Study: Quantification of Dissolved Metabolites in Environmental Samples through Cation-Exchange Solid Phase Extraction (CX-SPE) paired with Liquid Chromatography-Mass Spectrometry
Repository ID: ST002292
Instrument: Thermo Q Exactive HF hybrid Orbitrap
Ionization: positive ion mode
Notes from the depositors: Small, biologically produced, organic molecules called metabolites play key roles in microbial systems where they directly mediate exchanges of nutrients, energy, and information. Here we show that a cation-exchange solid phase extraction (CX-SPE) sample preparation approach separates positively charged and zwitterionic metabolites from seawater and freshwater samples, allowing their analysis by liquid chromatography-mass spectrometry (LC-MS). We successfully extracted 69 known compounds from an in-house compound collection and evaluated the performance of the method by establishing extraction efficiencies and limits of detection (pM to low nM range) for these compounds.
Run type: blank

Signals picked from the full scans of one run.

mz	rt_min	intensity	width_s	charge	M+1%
180.008	7.59	1.5e6	17	-	-
119.992	7.59	1.9e5	16	-	-
159.077	7.59	1.8e5	427	-	-
87.092	7.61	1.5e5	7	-	-
165.988	7.61	1.4e5	16	-	-
239.065	7.64	1.2e6	17	1	6
140.034	7.64	1.4e5	12	-	-
213.123	7.65	5.4e5	245	-	-
656.254	7.65	1.5e5	82	-	-
118.065	7.67	7.2e5	8	-	-
100.076	7.67	2.2e5	373	-	-
187.127	7.67	1.4e5	136	-	-
62.983	7.70	1.7e5	238	-	-
90.092	7.73	5.3e5	836	-	-
125.082	7.73	3.0e5	38	-	-
186.124	7.75	1.4e6	182	-	-
118.087	7.76	2.1e6	17	1	6
230.048	7.82	2.7e5	13	1	10
102.092	7.84	2.3e5	147	-	-
231.134	7.87	1.9e5	203	-	-
111.056	7.87	1.4e5	61	-	-
60.058	7.92	3.8e5	20	-	-
461.139	7.95	1.2e5	80	-	-
578.275	8.09	1.2e5	142	-	-
503.124	8.14	1.2e5	80	1	34
412.390	8.16	3.5e5	4	-	-
60.058	8.22	3.5e5	6	-	-
139.050	8.23	1.0e6	14	1	7
412.390	8.30	1.3e5	4	-	-
197.040	8.41	4.6e5	9	1	7
60.045	8.45	7.3e5	59	-	-
75.056	8.45	2.1e5	16	-	-
101.071	8.55	1.6e5	7	-	-
60.058	8.58	4.1e5	19	-	-
100.113	8.58	1.6e5	495	-	-
111.056	8.63	1.8e5	43	-	-
447.160	8.63	1.6e5	45	-	-
128.954	8.72	2.2e5	96	-	-
75.056	8.75	2.0e5	13	-	-
101.071	8.77	1.5e5	8	-	-
122.081	8.83	1.7e6	12	1	4
333.169	8.83	1.8e5	11	1	14
87.092	8.86	6.4e6	3	-	-
73.077	8.86	3.8e6	3	-	-
111.092	8.86	3.7e6	3	-	-
112.087	8.86	3.2e6	6	1	6
101.071	8.86	2.8e6	3	-	-
97.077	8.86	2.2e6	3	-	-
98.072	8.86	2.0e6	3	-	-
181.012	8.86	1.7e6	3	-	-
85.077	8.86	1.5e6	3	-	-
124.087	8.86	1.4e6	7	1	6
113.108	8.86	1.1e6	3	-	-
129.102	8.86	8.3e5	5	-	-
126.103	8.86	7.8e5	5	-	-
110.072	8.86	7.0e5	5	-	-
140.082	8.86	6.5e5	3	-	-
154.098	8.86	5.3e5	3	-	-
99.092	8.86	5.2e5	3	-	-
115.087	8.86	5.2e5	3	-	-
122.072	8.86	4.9e5	3	-	-
109.076	8.86	4.8e5	7	1	4
136.087	8.86	4.7e5	3	-	-
127.087	8.86	4.1e5	3	-	-
151.098	8.86	4.0e5	4	-	-
165.114	8.86	4.0e5	4	-	-
103.087	8.86	4.0e5	3	-	-
163.098	8.86	3.9e5	3	-	-
125.082	8.86	3.8e5	15	-	-
168.113	8.86	3.1e5	3	-	-
138.103	8.86	3.1e5	3	-	-
150.103	8.86	3.1e5	3	-	-
113.071	8.86	3.1e5	6	-	-
75.056	8.86	2.8e5	34	-	-
142.098	8.86	2.7e5	3	-	-
126.066	8.86	2.7e5	4	-	-
96.045	8.86	2.5e5	5	-	-
125.071	8.86	2.4e5	8	-	-
100.087	8.86	2.4e5	3	-	-
190.109	8.86	2.3e5	4	-	-
167.093	8.86	2.3e5	4	-	-
128.082	8.86	2.2e5	5	-	-
178.109	8.86	2.2e5	3	-	-
89.072	8.86	2.2e5	5	-	-
86.061	8.86	2.1e5	106	-	-
131.082	8.86	2.1e5	3	-	-
149.082	8.86	2.1e5	3	-	-
140.118	8.86	2.1e5	5	-	-
175.098	8.86	2.0e5	3	-	-
145.097	8.86	1.9e5	4	-	-
84.056	8.86	1.9e5	5	-	-
117.066	8.86	1.9e5	4	-	-
166.098	8.86	1.9e5	5	-	-
117.103	8.86	1.8e5	3	-	-
152.118	8.86	1.8e5	3	-	-
70.066	8.86	1.6e5	5	-	-
148.087	8.86	1.6e5	4	-	-
114.067	8.86	1.5e5	5	-	-
154.134	8.86	1.5e5	4	-	-
152.082	8.86	1.5e5	4	-	-
